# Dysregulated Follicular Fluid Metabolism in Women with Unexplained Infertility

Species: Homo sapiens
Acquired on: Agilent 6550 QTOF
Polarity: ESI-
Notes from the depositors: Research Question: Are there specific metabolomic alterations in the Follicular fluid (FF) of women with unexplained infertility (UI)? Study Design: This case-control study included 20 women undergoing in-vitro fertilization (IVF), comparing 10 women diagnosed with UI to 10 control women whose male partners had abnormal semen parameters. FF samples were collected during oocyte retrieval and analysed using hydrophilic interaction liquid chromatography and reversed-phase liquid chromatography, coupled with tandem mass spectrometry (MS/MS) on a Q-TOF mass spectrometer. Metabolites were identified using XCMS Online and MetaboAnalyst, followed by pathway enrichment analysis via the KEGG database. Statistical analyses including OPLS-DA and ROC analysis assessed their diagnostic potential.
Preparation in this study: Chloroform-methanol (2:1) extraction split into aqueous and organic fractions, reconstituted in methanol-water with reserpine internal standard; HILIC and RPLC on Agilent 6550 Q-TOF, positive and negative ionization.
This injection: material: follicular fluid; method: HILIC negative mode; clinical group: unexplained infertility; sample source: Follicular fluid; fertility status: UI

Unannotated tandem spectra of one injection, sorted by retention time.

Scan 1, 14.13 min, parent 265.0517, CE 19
strong (>30%): 111.0056
weak (<5%): 222.0529 112.0086

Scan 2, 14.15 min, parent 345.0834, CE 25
strong (>30%): 345.0820 119.0139
medium (5-30%): 329.0156 273.0902 258.0375 253.0388 253.0053 245.0871 239.0472 224.0287 218.0958 218.0651 210.0320 195.0594 183.0300 172.0033 170.8767 160.0312 134.0178 128.0324 121.0245 110.9966 109.0659 107.0448 101.0585
weak (<5%): 300.1260 277.1091 264.1021 255.0502 248.9677 203.0264 132.0520 127.0320 119.0362 114.0451 108.0176

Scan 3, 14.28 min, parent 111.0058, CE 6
strong (>30%): 111.0057

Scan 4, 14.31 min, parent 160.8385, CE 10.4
strong (>30%): 160.8369

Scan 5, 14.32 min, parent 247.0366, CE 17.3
strong (>30%): 228.9799 178.9777 176.8563 173.0781 101.0172
medium (5-30%): 169.0343 120.9929

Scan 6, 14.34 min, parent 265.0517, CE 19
strong (>30%): 111.0056
medium (5-30%): 112.0092
weak (<5%): 208.9949 177.0632 129.0161 120.0417 113.0096

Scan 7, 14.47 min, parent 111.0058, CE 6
strong (>30%): 111.0053 110.9833

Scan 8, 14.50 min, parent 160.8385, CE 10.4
strong (>30%): 160.8384
medium (5-30%): 143.0874 118.0233

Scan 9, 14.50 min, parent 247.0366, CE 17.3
strong (>30%): 232.0632 219.8270 211.9580 175.0352 129.0120
medium (5-30%): 192.9611 176.0404

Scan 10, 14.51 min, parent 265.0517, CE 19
strong (>30%): 111.0054
medium (5-30%): 112.0096
weak (<5%): 113.0213 112.0000

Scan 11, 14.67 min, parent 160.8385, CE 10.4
strong (>30%): 160.8378 144.8848 118.0252
medium (5-30%): 101.6158

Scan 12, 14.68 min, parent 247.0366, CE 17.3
strong (>30%): 192.9596 175.0355 138.0542
medium (5-30%): 238.0388 211.0826 210.9582 160.0148 150.0303 128.9922 114.0116

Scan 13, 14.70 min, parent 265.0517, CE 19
strong (>30%): 111.0054
medium (5-30%): 112.0072
weak (<5%): 165.0127

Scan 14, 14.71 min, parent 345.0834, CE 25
strong (>30%): 345.0815 253.0264 237.0409 119.0109
medium (5-30%): 312.9871 312.1897 305.1062 304.9993 303.1086 291.1003 266.9445 255.0367 254.0146 245.0940 229.0070 225.0630 212.0106 211.0562 211.0320 182.0884 181.0515 158.0220 153.0780 151.0128 150.9840 145.0452 139.1012 129.0421 125.0134 120.0718 118.0069 109.0040 100.9990
weak (<5%): 288.0008 223.0082 207.9979

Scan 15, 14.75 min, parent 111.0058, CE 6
strong (>30%): 111.0046 104.2476

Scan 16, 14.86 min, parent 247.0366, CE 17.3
strong (>30%): 228.9595 186.0518 119.0139 104.0464
medium (5-30%): 212.1970 175.0396

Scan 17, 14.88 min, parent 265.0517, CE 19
strong (>30%): 111.0053
medium (5-30%): 112.0077
weak (<5%): 210.8954 130.0150 115.0021

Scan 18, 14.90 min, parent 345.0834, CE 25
strong (>30%): 345.0796 245.0928 119.0142
medium (5-30%): 343.1284 305.0769 291.0580 276.0899 262.0343 256.1070 254.0367 253.0394 220.9944 211.0524 211.0242 202.0503 198.0787 190.9952 168.0781 160.0014 147.0175 144.1105 141.8751 134.9645 134.0425 130.0822 128.0293 121.0278 120.0145 119.0412 118.9607 111.9833 110.9870
weak (<5%): 330.0712 275.1013 246.0916 212.0448

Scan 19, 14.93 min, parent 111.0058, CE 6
strong (>30%): 111.0044

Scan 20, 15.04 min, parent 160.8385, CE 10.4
strong (>30%): 160.8376
medium (5-30%): 161.0323
weak (<5%): 161.0024

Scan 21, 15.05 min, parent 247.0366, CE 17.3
strong (>30%): 192.9597 175.0328 124.0278
medium (5-30%): 232.0626 179.0435 160.9934 128.0252 124.0497

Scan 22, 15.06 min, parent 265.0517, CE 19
strong (>30%): 111.0057
medium (5-30%): 112.0092

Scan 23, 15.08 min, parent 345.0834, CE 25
strong (>30%): 345.0824 253.0383 245.0917 186.0229 121.0197 119.0133
medium (5-30%): 303.0985 301.0509 292.9084 291.0996 276.0891 272.1774 264.0679 253.0111 248.9622 248.9237 246.0971 237.0059 226.1076 225.0603 225.0355 219.0744 217.0533 211.0575 209.0463 166.9897 154.9939 151.0397 120.0150 118.0085 116.0731 115.0513 109.0287
weak (<5%): 208.0632 194.0112

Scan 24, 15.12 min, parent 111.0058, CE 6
strong (>30%): 111.0035

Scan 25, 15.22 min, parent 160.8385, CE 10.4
strong (>30%): 160.8352 134.9711
medium (5-30%): 119.0328 119.0100 118.0245

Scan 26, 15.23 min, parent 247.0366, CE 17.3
strong (>30%): 175.0374 147.0048

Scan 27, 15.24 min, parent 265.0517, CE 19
strong (>30%): 111.0050
medium (5-30%): 112.0080
weak (<5%): 184.8736 173.0050 165.9985 146.8614 113.0080

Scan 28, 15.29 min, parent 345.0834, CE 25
strong (>30%): 345.0816 245.0909 119.0137
medium (5-30%): 309.1620 303.1085 302.0623 291.0936 285.1653 273.0453 270.0174 259.3005 253.0412 253.0111 246.0916 246.0697 242.0511 237.0327 232.0574 212.0651 211.9992 211.0527 208.0621 168.9712 160.0463 159.0026 155.0744 121.0177 118.9911 112.0349
weak (<5%): 270.3201 259.0337 248.9512 181.0588

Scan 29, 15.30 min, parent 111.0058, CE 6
strong (>30%): 111.0068 110.9858

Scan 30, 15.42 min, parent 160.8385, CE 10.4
strong (>30%): 160.8373
weak (<5%): 160.8866
